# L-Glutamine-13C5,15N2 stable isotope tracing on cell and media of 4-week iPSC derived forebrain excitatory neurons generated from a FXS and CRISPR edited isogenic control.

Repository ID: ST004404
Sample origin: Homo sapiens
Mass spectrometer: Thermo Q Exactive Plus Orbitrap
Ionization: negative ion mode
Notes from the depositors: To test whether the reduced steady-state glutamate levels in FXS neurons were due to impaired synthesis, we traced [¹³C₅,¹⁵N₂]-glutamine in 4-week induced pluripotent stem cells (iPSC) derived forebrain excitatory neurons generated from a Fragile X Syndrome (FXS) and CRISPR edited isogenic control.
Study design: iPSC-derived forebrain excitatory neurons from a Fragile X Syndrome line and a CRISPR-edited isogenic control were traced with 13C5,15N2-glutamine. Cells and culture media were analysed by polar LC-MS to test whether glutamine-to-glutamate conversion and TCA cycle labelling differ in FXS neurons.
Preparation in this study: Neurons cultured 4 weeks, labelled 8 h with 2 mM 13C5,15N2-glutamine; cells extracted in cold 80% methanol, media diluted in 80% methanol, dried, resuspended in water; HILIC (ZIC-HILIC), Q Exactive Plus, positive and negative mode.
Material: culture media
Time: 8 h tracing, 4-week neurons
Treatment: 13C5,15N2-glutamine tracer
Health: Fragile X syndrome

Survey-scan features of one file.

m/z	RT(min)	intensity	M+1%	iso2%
148.065	7.91	8.9e5	-	-
106.040	7.94	1.6e6	-	-
148.071	7.94	1.4e6	10	22
409.176	7.94	9.1e5	8	-
152.077	7.94	8.5e5	-	-
332.136	7.94	9.7e6	8	-
145.061	7.96	9.1e6	13	26
146.058	7.96	8.8e6	17	-
151.075	7.96	8.8e6	4	1
188.056	7.96	6.9e6	10	-
149.068	7.96	1.8e6	17	-
152.072	7.99	1.2e8	0	-
134.061	7.99	8.5e6	-	-
151.069	7.99	3.5e6	-	-
150.078	7.99	2.3e6	-	-
107.035	7.99	1.7e6	-	-
108.011	7.99	9.0e5	-	-
132.056	7.99	8.9e5	-	-
124.006	8.01	8.7e6	2	4
327.135	8.01	1.7e6	-	-
116.071	8.01	1.1e6	-	-
202.072	8.01	9.6e5	10	-
121.028	8.03	1.1e6	-	-
466.124	8.06	9.5e5	14	3
114.055	8.08	1.7e6	-	-
494.190	8.11	2.4e6	14	3
134.048	8.15	9.5e6	-	-
540.055	8.15	1.9e6	20	-
341.109	8.15	1.8e6	14	-
662.103	8.15	1.8e6	26	-
106.040	8.22	2.3e6	-	-
114.055	8.22	1.7e6	-	-
107.035	8.22	1.0e6	-	-
89.023	8.27	1.7e6	-	-
161.045	8.29	7.7e6	7	-
94.979	8.29	6.4e6	-	-
88.039	8.29	2.9e6	-	-
130.086	8.32	1.9e6	-	-
116.071	8.32	1.2e6	-	-
174.031	8.32	1.0e6	-	-
76.969	8.32	8.7e5	-	-
237.091	8.32	2.8e6	-	-
121.040	8.34	1.0e6	-	-
145.051	8.36	3.3e6	8	-
91.029	8.36	2.4e6	6	-
133.051	8.36	2.4e6	-	-
104.034	8.36	1.9e6	-	-
120.056	8.36	1.7e6	-	-
118.040	8.36	1.6e6	6	-
121.051	8.36	1.6e6	-	-
136.050	8.36	1.5e6	8	-
105.045	8.36	1.5e6	-	-
92.024	8.36	1.5e6	-	-
171.067	8.36	1.4e6	12	-
163.062	8.36	1.4e6	10	-
82.028	8.36	1.3e6	-	-
112.039	8.36	1.1e6	-	-
107.024	8.36	1.1e6	-	-
81.044	8.36	1.0e6	-	-
115.002	8.36	1.0e6	-	-
107.035	8.39	7.7e6	-	-
109.040	8.39	4.6e6	-	-
83.024	8.39	3.9e6	-	-
132.056	8.39	3.6e6	-	-
131.035	8.39	2.3e6	-	-
130.040	8.39	1.6e6	-	-
157.051	8.39	1.5e6	-	-
159.067	8.39	1.4e6	-	-
123.055	8.39	1.1e6	-	-
175.062	8.39	1.0e6	-	-
186.078	8.39	1.0e6	12	-
124.051	8.39	1.0e6	-	-
147.067	8.39	9.4e5	-	-
90.008	8.39	9.4e5	-	-
108.019	8.39	9.3e5	-	-
162.066	8.39	9.1e5	-	-
189.078	8.39	8.7e5	-	-
121.040	8.39	8.7e5	-	-
78.958	8.41	1.3e6	-	-
174.050	8.41	1.2e6	-	-
306.077	8.43	6.4e6	14	5
311.094	8.43	1.0e6	-	-
96.968	8.46	3.1e6	-	-
150.052	8.46	1.4e6	-	-
88.039	8.48	4.8e6	-	-
174.032	8.48	1.5e6	-	-
106.040	8.51	1.3e7	-	-
74.023	8.51	9.0e6	2	-
83.024	8.51	3.2e6	-	-
148.051	8.51	2.4e6	-	-
102.055	8.51	2.0e6	-	-
78.958	8.51	1.9e6	-	-
136.051	8.51	1.4e6	-	-
146.045	8.53	1.4e7	-	-
147.042	8.53	4.7e6	-	-
114.018	8.53	4.0e6	-	-
149.055	8.53	3.8e6	-	-
104.034	8.53	3.7e6	-	-
133.051	8.53	2.6e6	-	-
148.045	8.53	1.5e6	-	-
174.046	8.53	1.2e6	-	-
131.053	8.53	1.2e6	-	-
151.062	8.55	6.9e6	-	-
96.968	8.55	5.6e6	-	-
88.039	8.55	5.2e6	-	-
147.048	8.55	3.8e6	-	-
152.059	8.55	2.9e6	-	-
132.029	8.55	2.9e6	-	-
177.044	8.55	2.4e6	-	-
115.002	8.55	1.8e6	7	-
129.031	8.55	1.2e6	-	-
129.038	8.55	1.0e6	-	-
214.048	8.58	4.0e6	6	-
78.958	8.58	2.9e6	-	-
156.029	8.58	2.4e6	-	-
131.044	8.58	1.1e6	-	-
174.040	8.60	2.4e8	8	2
130.050	8.60	1.6e7	-	-
175.037	8.60	1.2e7	15	-
178.053	8.60	8.0e6	-	-
179.050	8.60	3.6e6	-	-
89.023	8.60	1.7e6	-	-
178.047	8.60	1.1e6	-	-
244.059	8.62	3.4e6	-	-
177.050	8.62	2.7e6	-	-
112.039	8.62	1.8e6	-	-
136.043	8.62	9.9e5	-	-
96.968	8.65	7.4e6	-	-
182.058	8.65	6.2e6	5	-
78.958	8.65	3.6e6	-	-
133.026	8.65	1.2e6	-	-
106.040	8.69	1.1e7	-	-
114.055	8.69	1.6e6	-	-
160.061	8.69	1.0e6	-	-
132.029	8.77	6.5e6	-	-
133.026	8.77	2.0e6	-	-
133.032	8.77	1.5e6	-	-
137.040	8.77	9.7e5	-	-
109.040	8.79	3.8e6	-	-
83.024	8.79	2.6e6	3	-
91.029	8.79	2.0e6	-	-
134.035	8.79	1.8e6	-	-
105.045	8.79	1.2e6	8	-
107.035	8.81	5.7e6	-	-
136.051	8.81	1.2e6	7	-
121.051	8.81	1.2e6	6	-
106.040	8.84	1.1e7	-	-
171.006	8.84	4.9e6	3	-
194.012	8.84	2.2e6	6	5
82.028	8.91	1.1e6	-	-
147.029	9.00	2.5e6	13	6
210.028	9.00	1.4e6	-	-
117.018	9.00	1.3e6	-	-
607.073	9.01	1.4e6	52	22
94.979	9.03	4.7e6	-	-
129.018	9.03	1.2e6	-	-
191.019	9.05	1.5e6	9	-
168.990	9.05	1.4e6	-	-
112.050	9.05	1.2e6	-	-
87.007	9.05	8.9e5	5	-
83.024	9.08	1.3e6	-	-
78.958	9.10	2.3e6	-	-
96.968	9.17	9.9e6	-	-
78.958	9.17	7.8e6	-	-
167.996	9.17	5.3e6	4	5
168.993	9.17	1.6e6	3	12
128.034	9.20	1.0e6	-	-
78.958	9.27	2.9e7	-	-
158.924	9.27	1.1e6	-	-
128.034	9.27	1.1e6	-	-
140.011	9.29	8.3e6	2	1
237.989	9.32	1.4e6	-	-
96.968	9.37	1.2e8	-	-
78.958	9.37	4.9e7	-	-
194.946	9.39	4.5e7	-	-
176.935	9.39	3.6e7	0	1
137.027	9.39	3.2e6	-	-
158.924	9.39	2.5e6	-	-
89.023	9.39	1.8e6	-	-
128.034	9.39	1.5e6	-	-
334.880	9.39	1.4e6	-	-
292.924	9.39	3.6e6	0	2
96.968	9.41	1.3e8	0	-
414.846	9.41	4.7e6	-	-
134.016	9.41	2.3e6	-	-
136.023	9.41	1.2e6	-	-
78.958	9.44	5.1e7	0	1
135.020	9.44	2.8e6	-	-
115.002	9.44	1.6e6	-	-
106.040	9.44	1.6e6	-	-
512.823	9.46	1.3e6	6	4
98.973	9.46	1.0e6	-	-
78.958	9.49	3.8e7	0	-
210.007	9.49	1.6e7	6	5
137.027	9.49	5.7e6	-	-
211.004	9.49	2.8e6	4	5
259.023	9.49	1.4e6	7	-
96.968	9.53	8.5e7	-	-
133.013	9.53	2.2e7	-	-
179.055	9.53	6.1e6	6	1
134.017	9.53	4.5e6	5	-
135.020	9.53	4.0e6	-	-
115.002	9.53	2.5e6	-	-
136.023	9.53	1.7e6	-	-
128.034	9.63	1.2e6	-	-
78.958	9.65	1.7e7	-	-
96.968	9.75	2.8e7	-	-
106.040	9.75	9.3e5	-	-
135.029	9.80	4.6e6	4	-
78.958	9.85	7.6e6	-	-
505.989	9.85	4.6e6	14	3
565.049	9.85	2.7e6	57	24
134.046	10.02	1.1e6	7	-
184.985	10.04	1.3e6	-	-
106.040	10.06	8.9e6	-	-
131.035	10.06	1.5e6	-	-
136.051	10.06	9.3e5	-	-
134.046	10.09	1.1e6	-	-
128.034	10.11	1.5e6	-	-
401.061	10.14	5.7e6	13	3
303.084	10.16	3.1e7	12	2
285.073	10.16	9.5e6	-	-
489.077	10.16	9.3e5	19	-
286.077	10.19	1.2e6	-	-
107.035	10.23	1.8e6	5	-
168.980	10.38	3.7e7	3	5
150.970	10.38	1.0e6	-	-
166.974	10.59	1.0e6	-	-
96.959	10.64	8.0e6	-	-
614.156	10.69	9.8e5	59	-
611.146	10.70	3.8e6	63	30
617.161	10.70	1.1e6	39	14
616.162	10.72	1.5e6	-	-
305.069	10.72	1.2e6	45	-
106.040	10.79	2.0e7	-	-
96.959	10.79	1.3e7	-	-
107.035	10.79	1.2e7	-	-
194.927	10.81	1.3e6	-	-
109.039	10.88	8.2e6	6	-
145.051	10.88	6.5e6	8	5
132.056	10.88	6.2e6	7	3
91.029	10.88	4.7e6	5	-
131.035	10.88	4.6e6	6	24
122.035	10.88	4.0e6	6	-
148.051	10.88	3.8e6	8	-
134.035	10.88	3.3e6	7	-
136.051	10.88	3.2e6	7	-
118.040	10.88	3.1e6	7	-
130.040	10.88	2.8e6	7	9
120.056	10.88	2.8e6	5	-
121.051	10.88	2.8e6	-	-
157.051	10.88	2.7e6	8	-
163.062	10.88	2.7e6	9	6
171.067	10.88	2.6e6	9	-
133.051	10.88	2.5e6	8	-
105.045	10.88	2.5e6	7	66
159.067	10.88	2.4e6	10	-
175.062	10.88	2.1e6	11	-
150.066	10.88	2.0e6	8	-
107.024	10.88	2.0e6	-	-
124.050	10.88	1.9e6	-	-
123.055	10.88	1.8e6	-	-
121.040	10.88	1.7e6	7	13
147.067	10.88	1.7e6	10	-
186.078	10.88	1.7e6	9	11
189.078	10.88	1.6e6	9	-
162.066	10.88	1.5e6	9	16
187.062	10.88	1.4e6	10	-
149.046	10.88	1.4e6	-	-
172.062	10.88	1.3e6	-	-
119.024	10.88	1.3e6	-	-
160.051	10.88	1.3e6	-	-
173.046	10.88	1.2e6	-	-
161.046	10.88	1.2e6	-	-
202.073	10.88	1.2e6	-	-
144.056	10.88	1.2e6	-	-
116.024	10.88	1.1e6	-	-
198.078	10.88	1.1e6	10	-
146.071	10.88	1.1e6	-	-
216.089	10.88	9.5e5	-	-
164.046	10.88	9.4e5	-	-
138.066	10.88	9.3e5	-	-
214.073	10.88	9.1e5	-	-
201.078	10.88	9.1e5	-	-
173.082	10.88	8.7e5	-	-
190.073	10.88	8.6e5	-	-
83.024	10.91	6.5e6	4	7
92.024	10.91	3.0e6	-	-
82.028	10.91	2.3e6	-	-
90.008	10.91	2.1e6	-	-
108.019	10.91	1.7e6	-	-
93.008	10.91	1.7e6	-	-
81.044	10.91	1.7e6	-	-
95.024	10.91	1.6e6	-	-
110.035	10.91	1.5e6	-	-
146.035	10.91	1.4e6	-	-
82.040	10.91	1.4e6	-	-
125.035	10.91	1.3e6	-	-
177.077	10.91	1.3e6	-	-
137.035	10.91	1.2e6	-	-
99.019	10.91	1.2e6	-	-
111.019	10.91	1.0e6	-	-
117.020	10.91	9.4e5	-	-
97.039	10.91	9.2e5	-	-
173.008	10.91	8.9e5	-	-
86.023	10.91	8.8e5	-	-
150.030	10.91	8.5e5	-	-
196.036	10.93	2.0e6	-	-
111.008	10.93	1.7e6	-	-
191.019	10.96	1.5e7	-	-
192.022	10.96	3.9e6	-	-
96.968	10.96	3.5e6	-	-
94.979	10.96	3.2e6	-	-
195.033	10.96	3.1e6	-	-
193.026	10.96	3.0e6	-	-
194.029	10.96	2.1e6	-	-
106.040	11.08	2.0e7	-	-
338.989	11.08	2.0e6	7	-
106.040	11.25	2.3e7	-	-
106.040	11.44	1.7e7	-	-
136.051	11.51	2.5e6	-	-
91.029	11.53	3.2e6	-	-
106.040	11.75	1.8e7	-	-
91.029	11.78	3.2e6	-	-
136.051	11.78	2.3e6	-	-
136.051	12.04	1.6e6	-	-
136.051	12.18	2.1e6	-	-
136.051	12.35	1.4e6	-	-
110.024	12.43	1.4e6	8	-
303.056	12.43	1.6e6	-	-
342.044	12.43	1.1e6	12	3
320.063	12.45	2.9e7	13	3
302.052	12.47	1.3e7	-	-
240.051	12.47	3.1e6	11	1
106.040	12.54	1.3e7	-	-
145.097	12.62	1.5e6	7	-
136.051	12.67	2.1e6	-	-
91.029	12.76	3.0e6	-	-
106.040	12.96	1.4e7	-	-
136.051	12.98	2.1e6	-	-
173.104	13.03	3.2e6	7	-
106.040	13.05	1.4e7	-	-
94.979	13.10	4.2e6	-	-
172.957	13.10	1.6e6	-	-
91.029	13.12	1.7e6	-	-
194.905	13.20	9.1e5	-	-
136.051	13.24	1.1e6	-	-
106.040	13.27	8.6e6	-	-
91.029	13.32	2.0e6	-	-
136.051	13.34	1.3e6	-	-
106.040	13.46	9.6e6	-	-
136.051	13.46	1.4e6	-	-
136.051	13.63	1.4e6	-	-
91.029	13.73	2.3e6	-	-
136.051	13.73	1.7e6	-	-
106.040	13.87	2.4e7	-	-
91.029	13.87	4.4e6	-	-
136.051	13.87	3.1e6	-	-
92.024	13.87	2.9e6	-	-
108.019	13.87	2.0e6	-	-
111.019	13.87	1.1e6	-	-
94.003	13.87	1.1e6	-	-
83.024	13.94	6.5e6	3	-
136.051	13.94	2.6e6	-	-
110.035	13.94	1.5e6	-	-
97.039	13.94	9.6e5	-	-
106.040	14.19	2.2e7	6	2
107.035	14.19	1.2e7	4	-
109.039	14.19	7.7e6	6	-
132.056	14.19	5.5e6	8	3
145.051	14.19	5.3e6	7	5
131.035	14.19	4.2e6	7	26
91.029	14.19	4.0e6	-	-
122.035	14.19	3.9e6	5	-
148.051	14.19	3.9e6	7	-
134.035	14.19	3.1e6	8	-
136.051	14.19	2.9e6	7	-
118.040	14.19	2.7e6	6	-
163.062	14.19	2.6e6	8	-
120.056	14.19	2.4e6	7	6
121.051	14.19	2.3e6	6	-
157.051	14.19	2.3e6	8	-
107.024	14.19	2.2e6	-	-
105.045	14.19	2.2e6	9	57
159.067	14.19	2.1e6	12	-
130.040	14.19	2.1e6	-	-
133.051	14.19	2.1e6	7	-
171.067	14.19	2.0e6	10	-
90.008	14.19	2.0e6	-	-
175.062	14.19	1.8e6	-	-
124.050	14.19	1.8e6	-	-
93.008	14.19	1.8e6	-	-
95.024	14.19	1.7e6	-	-
150.066	14.19	1.7e6	9	-
147.067	14.19	1.7e6	8	10
162.066	14.19	1.5e6	8	14
189.078	14.19	1.5e6	10	-
186.078	14.19	1.4e6	12	11
187.062	14.19	1.3e6	9	-
149.046	14.19	1.3e6	-	-
